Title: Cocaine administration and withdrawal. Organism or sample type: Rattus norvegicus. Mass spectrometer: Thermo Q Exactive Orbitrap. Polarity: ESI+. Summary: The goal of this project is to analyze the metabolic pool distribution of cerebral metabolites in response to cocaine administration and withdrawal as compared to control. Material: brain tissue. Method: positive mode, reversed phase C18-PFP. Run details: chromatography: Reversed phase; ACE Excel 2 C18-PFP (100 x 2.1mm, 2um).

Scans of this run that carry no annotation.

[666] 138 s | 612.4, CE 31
600.5:96 595.2:11 594.3:31 585.6:4 575.6:13 574.6:100 571.3:5 570.0:7 569.3:31 566.6:10 565.5:6 563.6:7 560.6:22 557.8:7 556.6:20 554.6:28 552.6:4 551.5:16 550.4:13 549.3:4 547.8:4 543.8:4 542.4:4 526.6:21 509.3:4 508.3:22 507.0:9 491.3:4 490.3:19 462.2:4 451.3:9 438.3:5 412.4:5 377.1:11 356.2:4 353.3:4

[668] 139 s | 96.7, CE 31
79.2:58 69.1:100 68.2:18 67.3:8 66.7:3 56.1:5 55.1:25

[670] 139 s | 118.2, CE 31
72.1:100

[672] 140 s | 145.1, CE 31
127.1:47 103.2:5 99.1:3 86.1:6 85.1:100

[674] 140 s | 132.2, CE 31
86.2:100

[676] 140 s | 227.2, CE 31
210.2:2 209.2:100 117.2:2 100.2:6

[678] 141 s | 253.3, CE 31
235.2:1 226.3:9 225.3:100 210.3:2 197.2:3 154.1:3 120.1:2

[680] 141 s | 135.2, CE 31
117.0:1 107.1:3 89.2:100

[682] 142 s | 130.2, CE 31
130.2:51 113.1:1 112.2:3 111.4:1 84.1:4 75.2:4 74.1:100 72.2:1 57.2:14

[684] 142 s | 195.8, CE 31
181.8:1 179.1:3 178.1:9 177.1:8 168.1:2 167.1:4 164.0:100 154.1:11 153.1:17 152.1:4 151.1:3 150.2:2 149.1:2 139.2:1 138.1:3 137.1:4 136.3:2 135.1:1 133.0:3 121.2:1 89.1:3 70.1:1

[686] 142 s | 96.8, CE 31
80.9:8 79.0:40 69.1:100 66.8:11 55.3:9

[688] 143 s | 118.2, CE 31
72.1:100

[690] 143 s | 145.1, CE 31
127.0:46 103.1:5 99.1:3 86.1:6 85.1:100

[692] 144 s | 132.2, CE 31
86.2:100

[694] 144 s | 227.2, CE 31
210.2:4 209.2:100 117.1:2 100.1:6

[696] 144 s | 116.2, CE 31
116.2:2 98.1:3 97.0:3 88.1:1 84.1:9 70.1:100

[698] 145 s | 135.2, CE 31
107.1:2 89.2:100

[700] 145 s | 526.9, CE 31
514.9:100 509.0:4 508.1:4 506.9:2 506.0:1 505.2:1 491.3:2 490.3:6 483.9:7 481.6:2 480.8:3 477.9:2 475.2:8 465.2:1 464.6:1 462.3:1 449.2:3 441.0:3 423.4:6 414.2:1 377.2:2 350.2:1 156.1:3

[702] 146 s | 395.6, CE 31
387.2:5 386.4:36 380.3:2 379.3:4 378.2:8 377.2:28 376.1:20 371.4:10 368.6:2 367.6:7 362.5:5 361.9:10 358.7:4 352.2:3 351.2:18 350.2:100 335.4:3 333.2:4 332.1:13 315.2:10 313.2:3 310.2:8 309.2:4 294.2:4 293.3:4 276.2:3 274.9:12 264.9:8 251.1:5 233.2:3 225.3:77 195.1:4 175.6:5 156.2:13 153.2:15 152.4:3

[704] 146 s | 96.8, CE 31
82.1:6 79.2:99 69.2:100 68.2:31 67.2:7 66.5:9 55.2:19

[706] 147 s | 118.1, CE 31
72.1:100

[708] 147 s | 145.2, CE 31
127.1:47 103.2:5 99.1:3 86.1:7 85.1:100

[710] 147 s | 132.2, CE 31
86.3:100

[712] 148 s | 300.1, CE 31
283.1:100

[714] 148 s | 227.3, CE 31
210.2:5 209.2:100 117.2:1 114.2:3 100.2:5

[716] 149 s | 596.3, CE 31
584.0:2 583.2:7 576.5:1 575.4:2 574.4:2 568.7:2 543.4:2 542.5:4 539.3:1 538.6:2 537.6:1 527.8:3 527.1:5 526.0:28 521.4:1 502.9:9 502.0:78 493.5:5 492.8:8 489.5:1 488.9:3 488.0:51 485.1:1 479.0:3 461.9:3 460.6:100 452.9:7 452.3:12 443.5:3 438.5:4 430.9:1 403.8:6 394.8:5 386.3:2 380.6:1 341.4:2

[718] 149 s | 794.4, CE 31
783.0:17 782.2:58 780.5:6 779.5:5 778.9:18 773.7:6 772.6:9 768.6:7 767.7:6 757.5:6 743.5:8 732.6:23 723.7:17 722.9:49 719.4:6 718.5:16 717.5:44 716.9:35 711.1:11 710.4:7 691.2:22 690.1:100 682.3:9 681.4:32 680.6:6 664.4:7 661.4:12 595.4:6 594.4:12 584.0:8 575.3:6 574.3:7 561.4:5 537.3:19 527.7:6 386.3:6

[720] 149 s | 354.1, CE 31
338.2:6 337.0:42 336.0:8 319.1:4 318.1:5 309.1:12 308.1:100 297.2:6 291.0:5 280.1:1 279.0:4 251.1:4 236.1:3 178.1:11

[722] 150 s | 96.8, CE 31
97.2:9 79.1:100 69.1:94 68.1:62 67.1:39 55.1:59

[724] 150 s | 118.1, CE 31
100.1:1 72.1:100
